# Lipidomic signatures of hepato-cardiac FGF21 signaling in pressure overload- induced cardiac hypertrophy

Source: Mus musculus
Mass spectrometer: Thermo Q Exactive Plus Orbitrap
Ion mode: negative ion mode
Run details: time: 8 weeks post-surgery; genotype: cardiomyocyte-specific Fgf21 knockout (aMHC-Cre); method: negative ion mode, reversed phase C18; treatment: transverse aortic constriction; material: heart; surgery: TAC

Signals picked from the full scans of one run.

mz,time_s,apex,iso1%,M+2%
627.552,813,6.7e4,-,-
637.590,814,3.1e5,40,-
785.645,814,1.3e5,-,-
946.692,814,8.4e4,-,-
308.998,814,7.6e4,-,-
723.536,814,7.5e4,-,-
225.124,814,6.6e4,-,-
269.002,814,5.9e4,-,-
874.655,815,1.4e5,66,-
230.988,815,6.5e4,-,-
164.996,815,6.5e4,-,-
920.677,815,5.8e4,-,-
652.589,816,2.7e5,-,-
640.589,816,2.3e5,-,-
798.603,816,1.7e5,65,-
654.580,816,1.2e5,46,-
751.567,816,7.1e4,-,-
519.027,817,7.2e4,-,-
481.013,817,6.0e4,-,-
1024.739,818,2.5e5,58,-
239.868,818,6.0e4,-,-
710.631,820,1.9e5,47,-
246.895,820,1.4e5,-,-
245.903,820,1.4e5,-,-
1050.755,820,1.2e5,-,-
727.622,820,1.1e5,-,-
173.881,820,8.0e4,-,-
678.605,821,3.0e5,-,-
201.858,821,2.0e5,-,-
1056.741,821,6.9e4,-,-
820.645,822,2.1e5,43,-
786.603,822,1.7e5,47,-
808.624,822,1.4e5,65,-
195.854,822,1.1e5,-,-
197.807,822,7.5e4,-,-
633.038,822,6.5e4,-,-
171.884,823,2.7e5,-,-
684.615,823,2.3e5,44,-
186.887,823,2.2e5,-,-
846.660,823,1.8e5,61,-
